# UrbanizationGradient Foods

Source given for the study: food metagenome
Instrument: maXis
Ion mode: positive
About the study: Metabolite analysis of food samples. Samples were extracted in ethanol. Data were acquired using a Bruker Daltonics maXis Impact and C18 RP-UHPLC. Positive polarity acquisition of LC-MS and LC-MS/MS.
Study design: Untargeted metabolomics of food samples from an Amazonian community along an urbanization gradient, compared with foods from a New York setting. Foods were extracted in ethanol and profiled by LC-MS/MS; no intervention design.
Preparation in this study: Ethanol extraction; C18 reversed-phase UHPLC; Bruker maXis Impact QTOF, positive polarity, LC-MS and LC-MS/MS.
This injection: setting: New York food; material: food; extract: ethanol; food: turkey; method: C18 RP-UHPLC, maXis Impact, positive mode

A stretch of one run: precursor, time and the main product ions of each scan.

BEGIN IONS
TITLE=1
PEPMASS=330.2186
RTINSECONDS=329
176.0720 101
202.0863 420
217.1099 112
218.0930 180
242.1046 74
288.1968 999
289.1978 189
313.1924 577
314.1931 160
330.2173 913
END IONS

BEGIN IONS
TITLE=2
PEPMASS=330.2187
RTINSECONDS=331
202.0875 551
203.0911 125
217.1089 95
218.0934 274
242.1058 114
288.1969 999
289.1972 215
313.1917 549
314.1932 128
330.2183 979
END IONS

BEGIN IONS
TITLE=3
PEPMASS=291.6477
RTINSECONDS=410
104.1077 628
112.9900 229
124.9997 219
136.9317 357
154.9418 259
162.9453 253
184.0750 999
190.9609 224
198.9665 366
216.9788 528
END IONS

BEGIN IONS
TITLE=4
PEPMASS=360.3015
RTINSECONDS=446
126.0653 76
138.0653 148
139.0743 215
140.0835 68
152.0819 89
269.1456 50
290.2864 68
360.3020 999
END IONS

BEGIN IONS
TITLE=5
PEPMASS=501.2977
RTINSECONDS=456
120.9648 63
145.9985 44
176.9923 35
195.0047 105
341.3058 340
381.2970 56
443.2540 87
461.2628 999
462.2690 148
495.2308 40
END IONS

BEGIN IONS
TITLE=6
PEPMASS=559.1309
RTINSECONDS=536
223.0628 65
224.0628 64
225.0475 50
227.0433 39
285.0086 39
299.0637 44
301.0644 59
356.0739 83
357.0688 102
559.1304 999
END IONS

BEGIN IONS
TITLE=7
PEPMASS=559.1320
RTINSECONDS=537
223.0634 125
224.0640 63
225.0576 132
226.0431 59
285.0114 65
287.0082 66
299.0595 80
301.0590 99
357.0675 152
559.1318 999
END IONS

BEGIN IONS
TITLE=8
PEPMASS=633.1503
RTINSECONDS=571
223.0647 89
225.0582 42
299.0635 73
300.0651 46
301.0613 57
355.0702 109
356.0716 83
357.0683 174
361.0256 44
633.1500 999
END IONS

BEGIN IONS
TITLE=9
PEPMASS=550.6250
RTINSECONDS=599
282.2749 61
296.2568 73
298.3455 72
550.6290 999
END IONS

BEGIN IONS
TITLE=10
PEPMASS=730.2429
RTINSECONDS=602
126.0537 46
184.0736 999
204.0891 70
264.2664 119
265.2749 50
339.2895 233
392.2953 52
589.5549 61
727.4638 75
727.9717 91
END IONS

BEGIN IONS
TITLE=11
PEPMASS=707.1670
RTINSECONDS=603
184.0740 236
223.0659 83
225.0602 90
299.0645 70
301.0600 64
355.0685 142
356.0699 88
357.0685 205
358.0659 84
707.1693 999
END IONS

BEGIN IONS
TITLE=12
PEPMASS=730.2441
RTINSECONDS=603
126.0536 59
184.0729 999
186.0772 70
204.0875 161
264.2700 137
339.2898 217
548.5419 78
727.4722 245
727.9766 289
728.4681 98
END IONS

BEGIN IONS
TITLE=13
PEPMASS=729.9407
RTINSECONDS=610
144.0653 141
184.0724 999
186.0725 178
204.0880 131
264.2681 175
339.2893 470
340.2900 80
589.5400 93
727.4739 99
727.9749 99
END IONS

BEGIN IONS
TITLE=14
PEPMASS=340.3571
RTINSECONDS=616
116.1079 76
340.3574 999
END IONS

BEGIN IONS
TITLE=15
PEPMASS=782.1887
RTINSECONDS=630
184.0740 430
223.0642 58
299.0643 52
300.0600 60
301.0599 53
355.0680 64
356.0701 86
357.0654 109
358.0667 54
782.1873 999
END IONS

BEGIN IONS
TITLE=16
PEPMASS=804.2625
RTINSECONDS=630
184.0749 44
195.0889 37
355.2852 54
377.2596 36
405.2936 40
523.4761 49
545.4576 32
633.5062 999
634.5102 525
635.5163 112
END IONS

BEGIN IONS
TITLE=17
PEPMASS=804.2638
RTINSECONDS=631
184.0741 47
195.0879 61
355.2886 57
377.2656 48
383.3190 36
523.4711 53
545.4529 67
633.5070 999
634.5107 477
635.5133 173
END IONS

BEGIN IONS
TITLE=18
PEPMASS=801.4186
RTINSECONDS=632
184.0706 49
355.2867 51
377.2672 48
383.3179 43
405.3047 31
523.4750 69
545.4641 33
633.5081 999
634.5114 482
635.5177 125
END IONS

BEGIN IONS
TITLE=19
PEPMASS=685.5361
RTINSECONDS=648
411.3456 129
521.3795 999
522.3804 147
597.4792 83
683.4515 91
685.5353 653
END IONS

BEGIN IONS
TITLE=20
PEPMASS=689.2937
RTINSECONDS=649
265.1383 51
411.3422 57
433.3326 75
521.3807 999
522.3848 281
523.3893 61
686.4436 47
686.5399 193
687.4459 70
687.5820 50
END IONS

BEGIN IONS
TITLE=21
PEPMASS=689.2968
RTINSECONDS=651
190.9049 84
265.1411 115
383.3156 74
411.3524 110
521.3804 999
522.3860 293
547.4009 115
686.4325 97
686.5427 291
687.5524 126
END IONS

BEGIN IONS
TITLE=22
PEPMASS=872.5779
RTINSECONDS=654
533.3184 37
533.4184 39
645.5252 35
649.4118 49
685.5337 37
703.5875 379
704.5953 117
707.4505 45
870.7274 41
872.5724 999
END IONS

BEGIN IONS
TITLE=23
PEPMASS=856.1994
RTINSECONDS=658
299.0595 61
300.0551 54
355.0685 69
356.0735 92
357.0651 133
372.1001 61
685.5377 999
686.5430 380
687.5425 134
856.2089 410
END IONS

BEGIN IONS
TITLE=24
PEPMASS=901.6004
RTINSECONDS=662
87.0426 27
200.1198 41
417.2451 27
475.2875 42
533.3286 27
591.3788 30
729.5985 37
823.5383 27
899.6141 26
901.5984 999
END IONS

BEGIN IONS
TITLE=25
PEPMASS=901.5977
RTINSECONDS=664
200.1234 26
475.2894 27
533.3404 38
649.4120 38
707.4521 34
729.5980 63
730.6041 67
879.0919 36
899.6207 36
901.6021 999
END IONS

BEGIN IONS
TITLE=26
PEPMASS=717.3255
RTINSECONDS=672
299.2230 47
321.2075 57
327.2596 59
355.2903 48
411.3443 104
433.3328 84
549.4124 999
550.4130 392
END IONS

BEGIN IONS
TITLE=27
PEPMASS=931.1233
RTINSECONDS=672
87.0451 34
359.1989 20
417.2414 33
549.4175 20
591.3693 35
705.5538 21
707.4537 36
765.4945 26
928.6282 29
931.1193 999
END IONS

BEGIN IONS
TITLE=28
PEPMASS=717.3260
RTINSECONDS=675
271.1907 57
321.2008 21
439.3803 113
440.3900 30
461.3599 32
462.3648 20
549.4127 999
550.4183 361
551.4249 39
647.5255 19
END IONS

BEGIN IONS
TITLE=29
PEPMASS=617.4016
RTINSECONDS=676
331.9525 125
393.9643 222
413.9787 116
455.9839 104
475.9903 220
477.9857 125
540.0075 999
549.4128 712
550.4131 277
558.0207 159
END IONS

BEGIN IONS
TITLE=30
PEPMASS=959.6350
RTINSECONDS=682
417.2477 35
475.2804 31
591.3862 28
649.4196 31
707.4632 32
765.4998 37
957.6751 43
959.6386 999
END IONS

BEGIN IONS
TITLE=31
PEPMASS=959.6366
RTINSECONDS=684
533.3391 22
649.4099 30
707.4521 25
765.4969 35
823.5396 24
957.1541 45
959.6407 999
END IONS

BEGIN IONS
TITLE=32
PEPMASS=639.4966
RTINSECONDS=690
637.4870 43
639.4943 999
END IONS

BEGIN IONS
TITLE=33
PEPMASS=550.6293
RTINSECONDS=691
298.3404 26
550.6298 999
END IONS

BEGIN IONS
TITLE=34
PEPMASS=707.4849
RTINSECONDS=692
90.9755 56
325.2115 56
495.2655 70
551.3235 53
607.3947 68
639.4951 999
640.4981 512
641.4998 140
647.5218 67
705.4539 44
END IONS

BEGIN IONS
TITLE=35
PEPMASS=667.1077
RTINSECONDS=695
452.2872 65
533.3217 42
591.3745 55
651.4382 110
651.7679 63
652.1050 52
667.1053 999
END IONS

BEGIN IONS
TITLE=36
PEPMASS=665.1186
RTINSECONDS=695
417.2508 483
475.2960 443
622.0239 556
651.4417 999
651.7724 775
652.1188 584
662.5135 438
END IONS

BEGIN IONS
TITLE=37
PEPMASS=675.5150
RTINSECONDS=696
293.2105 108
321.2422 67
383.3174 82
384.3283 53
419.2795 137
447.3083 40
587.4637 121
673.4465 42
673.5400 238
675.5180 999
END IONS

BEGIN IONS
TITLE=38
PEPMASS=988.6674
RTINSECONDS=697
87.0446 31
99.0805 34
475.2957 36
533.3305 43
649.4161 34
707.4549 30
986.1737 36
986.6955 35
988.6572 999
END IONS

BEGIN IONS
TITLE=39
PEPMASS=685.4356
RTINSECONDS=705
685.4359 999
END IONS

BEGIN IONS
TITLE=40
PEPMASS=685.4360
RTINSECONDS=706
685.4358 999
END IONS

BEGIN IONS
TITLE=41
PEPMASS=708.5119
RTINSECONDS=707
439.2037 95
495.2671 670
496.2698 204
551.3286 917
552.3306 386
607.3920 999
608.3935 401
663.4540 818
664.4589 388
665.4668 95
END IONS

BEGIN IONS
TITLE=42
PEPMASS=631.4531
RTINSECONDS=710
90.9782 102
563.4636 999
564.4682 371
565.4731 77
629.4698 216
END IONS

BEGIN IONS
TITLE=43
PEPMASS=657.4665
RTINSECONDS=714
90.9776 53
589.4803 999
590.4843 408
591.4584 83
591.4949 103
655.4252 67
655.4877 141
END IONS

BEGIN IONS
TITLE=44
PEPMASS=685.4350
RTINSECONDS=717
90.9780 30
559.5276 15
615.4960 999
616.4977 369
617.5081 49
683.4464 27
685.4348 471
END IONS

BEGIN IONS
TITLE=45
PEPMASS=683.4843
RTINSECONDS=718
90.9770 41
325.2098 19
615.4952 999
616.4977 343
617.5007 82
618.5035 20
END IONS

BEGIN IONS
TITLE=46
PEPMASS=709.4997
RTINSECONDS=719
495.2669 59
551.3281 52
641.5124 999
642.5137 466
643.5166 101
663.4399 53
705.8024 143
706.1342 171
706.4680 130
706.8047 51
END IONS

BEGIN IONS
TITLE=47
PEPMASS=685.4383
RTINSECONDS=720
90.9746 42
563.4587 41
615.4017 36
615.4944 608
616.4955 322
617.5005 66
671.4496 41
685.4335 999
END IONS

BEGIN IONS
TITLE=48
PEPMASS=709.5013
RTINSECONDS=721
551.3317 82
607.3862 63
641.5123 999
642.5156 455
643.5170 89
663.4628 93
705.7969 343
706.1365 354
706.4734 237
706.8045 112
END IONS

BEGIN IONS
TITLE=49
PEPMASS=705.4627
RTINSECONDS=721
551.3346 68
607.3906 91
641.5117 773
642.5112 171
663.4448 64
690.1271 61
690.4733 87
690.7961 99
703.5522 306
705.4651 999
END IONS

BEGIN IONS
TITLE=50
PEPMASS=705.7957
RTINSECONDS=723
495.2663 41
551.3275 111
607.3917 81
641.5080 190
642.5105 80
690.1259 87
690.4719 47
690.7974 45
703.5442 284
705.8006 999
END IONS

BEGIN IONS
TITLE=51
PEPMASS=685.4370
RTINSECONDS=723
615.4944 999
616.5009 375
617.5031 50
683.4384 62
685.4364 746
END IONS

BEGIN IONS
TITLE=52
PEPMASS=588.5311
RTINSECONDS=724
587.4252 33
587.5416 55
588.4509 26
588.5331 999
END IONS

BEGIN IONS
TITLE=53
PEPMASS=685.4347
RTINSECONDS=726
90.9759 38
293.8416 48
615.4996 539
616.4965 176
617.4852 115
618.4718 51
683.4025 47
683.4397 82
685.4341 999
END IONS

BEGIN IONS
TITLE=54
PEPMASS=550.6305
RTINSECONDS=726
252.2684 23
264.2683 92
265.2726 33
550.6285 999
END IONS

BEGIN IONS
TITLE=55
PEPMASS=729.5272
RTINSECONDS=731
409.3402 57
661.5404 999
662.5466 365
663.5414 81
685.4384 372
686.4421 228
687.4386 61
726.1505 49
727.4611 62
727.5557 60
END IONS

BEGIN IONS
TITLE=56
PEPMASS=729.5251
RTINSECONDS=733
383.3159 79
411.3454 51
523.4736 53
661.5379 999
662.5438 463
663.5454 45
685.4342 298
686.4385 191
726.4841 46
727.4758 49
END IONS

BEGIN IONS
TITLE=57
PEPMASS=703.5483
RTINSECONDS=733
293.2073 73
321.2355 84
383.3158 71
411.3480 35
447.3063 92
615.5104 39
703.5477 999
END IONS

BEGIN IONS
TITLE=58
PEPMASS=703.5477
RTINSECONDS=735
321.2451 127
447.3092 58
449.3316 66
510.4570 64
701.4289 44
703.5474 999
END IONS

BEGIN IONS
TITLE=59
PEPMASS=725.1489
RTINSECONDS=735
411.3453 75
510.3231 71
545.4586 79
661.5375 632
662.5334 136
685.4383 467
686.4402 183
709.4849 124
709.8026 74
725.1464 999
END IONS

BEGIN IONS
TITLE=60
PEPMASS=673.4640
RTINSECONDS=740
327.2533 97
349.2399 70
355.2852 34
467.4077 72
489.3926 58
603.4977 50
605.4778 999
606.4842 330
607.4814 103
END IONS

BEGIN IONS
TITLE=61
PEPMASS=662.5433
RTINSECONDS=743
239.2365 50
355.2859 56
383.3169 396
384.3177 68
405.3000 210
406.2968 63
551.5022 251
552.5053 81
573.4867 109
662.5425 999
END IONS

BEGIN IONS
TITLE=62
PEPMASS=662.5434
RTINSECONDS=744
239.2343 61
355.2802 61
383.3174 405
384.3195 74
405.2990 295
551.5001 295
552.5084 80
573.4846 83
605.4825 54
662.5408 999
END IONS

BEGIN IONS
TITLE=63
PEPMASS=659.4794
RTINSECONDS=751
377.2626 93
383.3143 246
405.2968 158
547.4778 79
551.4960 94
552.5144 73
573.4946 82
591.4966 999
592.4999 330
657.5105 747
END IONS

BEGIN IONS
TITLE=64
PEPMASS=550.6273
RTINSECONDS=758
547.3402 25
550.6306 999
END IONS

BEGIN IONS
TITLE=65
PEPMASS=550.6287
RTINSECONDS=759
298.3498 40
547.3835 23
550.6306 999
END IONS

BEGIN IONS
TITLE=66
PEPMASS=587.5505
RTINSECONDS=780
585.3549 29
587.5516 999
END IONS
